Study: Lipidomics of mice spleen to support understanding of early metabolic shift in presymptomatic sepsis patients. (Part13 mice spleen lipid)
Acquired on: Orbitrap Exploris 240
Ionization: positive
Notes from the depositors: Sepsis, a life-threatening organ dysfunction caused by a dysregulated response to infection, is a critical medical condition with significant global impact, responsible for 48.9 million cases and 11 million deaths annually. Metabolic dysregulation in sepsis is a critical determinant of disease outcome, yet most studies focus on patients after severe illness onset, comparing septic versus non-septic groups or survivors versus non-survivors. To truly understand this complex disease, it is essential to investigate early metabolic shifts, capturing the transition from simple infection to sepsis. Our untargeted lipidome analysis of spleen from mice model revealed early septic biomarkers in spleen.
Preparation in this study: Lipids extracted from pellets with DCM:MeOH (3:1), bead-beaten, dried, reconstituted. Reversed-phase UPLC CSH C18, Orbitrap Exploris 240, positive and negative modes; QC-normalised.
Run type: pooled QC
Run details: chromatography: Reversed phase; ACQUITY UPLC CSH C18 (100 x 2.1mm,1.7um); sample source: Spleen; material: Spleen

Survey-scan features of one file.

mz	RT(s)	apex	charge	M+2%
997.310	897	5.6e5	-	-
1147.327	898	4.9e6	1	65
1146.326	898	4.2e6	-	-
1202.392	898	7.1e5	1	-
906.299	898	5.2e5	1	-
1398.266	899	5.4e6	1	-
1457.328	899	2.1e6	-	-
812.655	899	2.0e6	1	-
1340.298	899	1.6e6	-	-
1338.301	899	1.0e6	1	-
817.610	899	8.5e5	1	-
1395.363	899	6.5e5	-	-
1275.430	899	1.5e6	1	81
1274.429	899	1.1e6	-	-
1247.395	900	6.1e5	1	-
1382.399	901	1.0e6	1	-
1455.330	903	2.4e6	1	-
1040.282	903	2.3e6	1	86
1454.329	903	1.6e6	-	-
1138.443	903	1.6e6	1	101
1458.330	903	1.5e6	-	-
953.262	903	1.2e6	2	-
1304.315	903	5.6e5	1	-
1460.328	903	4.7e5	-	-
1098.335	903	4.8e5	1	-
1297.351	904	1.6e6	1	71
1338.239	904	9.5e5	-	-
359.029	904	8.1e5	-	-
355.070	904	7.0e5	-	-
1353.420	904	6.4e5	-	-
652.660	904	6.4e5	1	-
1364.436	905	2.6e6	1	-
1378.448	905	2.1e6	1	-
1337.200	905	1.2e6	1	-
1337.577	905	1.1e6	-	-
299.062	905	1.1e6	-	-
804.235	905	6.9e5	2	-
1259.323	905	5.9e5	1	101
1321.394	905	5.2e5	1	93
203.081	905	5.1e5	-	-
795.628	905	1.1e6	1	-
1394.373	905	8.2e5	1	-
203.086	905	8.2e5	-	-
1377.445	905	7.2e5	-	-
1363.430	905	5.3e5	-	-
817.611	906	4.0e6	1	16
1339.305	906	2.7e6	-	-
840.687	906	1.5e6	1	-
833.584	906	1.5e6	1	33
854.704	906	1.2e6	1	22
920.311	906	7.1e5	1	-
1341.300	907	2.3e6	1	33
868.717	907	1.4e6	1	23
1459.328	907	8.1e5	-	-
1278.364	907	7.2e5	1	-
1353.346	907	4.1e6	1	88
1352.345	907	3.0e6	-	-
1408.414	907	1.0e6	1	-
1248.250	909	3.9e6	1	-
1233.382	909	5.6e5	1	59
1065.781	909	4.7e5	2	-
1491.007	910	8.1e5	1	-
1110.360	911	1.4e6	1	100
1440.990	911	1.3e6	1	39
1488.319	911	7.9e5	1	-
1038.357	913	4.3e6	1	90
758.670	913	1.7e6	-	-
990.273	913	1.3e6	2	-
745.657	913	8.2e5	1	-
1467.006	913	4.2e6	1	42
1471.959	913	9.3e5	1	49
1349.448	913	9.2e5	1	89
1348.449	913	6.6e5	-	-
1449.979	913	5.0e5	1	-
841.246	916	2.7e6	2	-
1356.309	916	1.0e6	-	-
1438.458	917	2.0e6	1	-
1452.465	917	1.8e6	1	-
1411.202	917	1.0e6	1	81
1410.661	917	8.3e5	1	-
1410.203	917	7.3e5	-	-
1413.249	917	6.6e5	1	-
1279.331	917	6.2e5	1	83
1414.658	917	6.1e5	-	-
1335.339	917	5.6e5	-	-
1411.249	918	8.8e5	-	-
1433.359	918	6.9e5	1	53
1188.282	918	6.8e5	1	-
1451.458	918	6.8e5	-	-
1437.446	918	6.1e5	-	-
1493.021	918	6.0e5	1	47
1212.464	919	1.6e6	1	106
1115.298	919	1.3e6	1	70
1114.298	919	1.2e6	-	-
1353.386	919	6.1e5	1	92
712.645	919	5.0e5	1	-
1426.368	921	1.6e6	1	-
1027.283	921	1.5e6	2	-
1443.006	925	6.1e5	1	39
1366.404	925	4.3e6	1	-
1422.466	925	4.8e5	1	-
1128.316	926	6.6e6	1	-
1184.378	926	1.1e6	1	110
1473.976	927	6.4e5	1	47
1469.022	927	2.6e6	1	45
1112.375	928	2.6e6	1	96
1488.338	929	1.1e6	1	-
1485.252	929	5.5e5	1	95
1485.699	929	5.1e5	2	-
1495.036	929	6.2e5	1	34
1064.292	930	1.3e6	2	-
1287.485	932	1.4e6	1	69
1286.484	932	1.1e6	-	-
1188.311	933	6.1e5	1	-
1441.423	937	3.4e6	1	103
1440.423	937	2.3e6	-	-
1101.302	938	9.1e5	2	-
1202.334	940	4.5e6	1	-
1471.037	940	1.1e6	1	42
1258.397	940	8.5e5	1	-
1186.394	941	1.4e6	1	-
880.718	942	1.8e6	1	20
885.674	942	7.2e5	1	19
936.780	942	6.3e5	1	27
1360.502	944	1.1e6	1	-
1138.311	946	7.3e5	2	-
844.739	950	5.8e5	1	21
1276.354	952	3.7e6	1	-
1333.417	952	1.1e6	1	82
1332.416	952	7.5e5	-	-
875.709	952	4.8e5	1	21
870.755	952	1.1e6	1	22
1175.820	953	1.4e6	2	-
1260.413	953	7.6e5	1	-
1175.319	953	5.1e5	-	-
896.770	954	1.9e6	1	-
901.726	954	8.9e5	1	-
917.700	954	5.5e5	1	43
700.628	955	7.2e6	1	14
705.583	955	6.0e6	1	12
756.690	955	5.3e6	1	16
742.675	955	2.4e6	1	13
728.659	955	2.0e6	1	13
721.553	955	1.5e6	1	16
1435.522	955	1.1e6	1	83
683.601	955	1.0e6	1	15
1378.458	956	4.7e6	1	-
1434.521	956	7.5e5	-	-
862.269	959	6.8e5	2	-
898.773	961	7.2e5	-	-
1350.372	963	2.3e6	1	-
1406.435	963	5.5e5	1	-
768.708	964	5.1e5	1	-
1452.477	966	2.6e6	1	-
825.695	966	5.3e5	1	21
820.739	967	1.0e6	1	19
900.279	967	2.7e6	2	-
846.755	967	2.7e6	1	20
851.710	967	1.4e6	1	17
899.279	967	1.2e6	-	-
867.685	967	6.9e5	1	21
1249.841	967	5.8e5	2	-
902.822	967	5.4e5	1	28
872.770	969	4.6e6	1	21
877.726	970	2.3e6	1	20
928.833	970	1.6e6	1	21
893.700	970	1.4e6	1	22
914.818	970	8.5e5	1	25
898.786	971	3.9e6	1	-
903.741	971	1.8e6	1	24
954.848	971	1.3e6	1	27
919.715	971	1.2e6	1	24
940.833	971	7.4e5	1	27
926.816	971	5.3e5	1	-
1424.391	974	1.8e6	1	-
1100.313	975	5.7e6	2	-
936.289	975	1.8e6	2	-
1137.322	982	3.5e6	2	-
829.799	983	6.6e6	1	17
834.754	983	3.3e6	1	17
885.861	983	2.1e6	1	19
850.728	983	1.5e6	1	22
871.846	983	1.2e6	1	20
857.830	983	7.9e5	1	24
973.298	983	1.4e6	2	-
822.755	983	1.1e6	1	24
827.710	983	4.9e5	1	-
796.739	984	1.1e6	1	17
1498.410	984	7.2e5	1	-
848.770	985	2.7e6	1	22
853.726	985	1.4e6	1	17
904.832	985	1.3e6	1	20
869.699	985	7.7e5	1	20
890.817	985	5.7e5	1	-
874.786	986	5.5e6	1	26
879.742	986	2.6e6	1	20
930.848	986	2.3e6	1	24
895.716	986	1.4e6	1	27
916.833	986	1.1e6	1	23
928.833	986	6.1e5	1	-
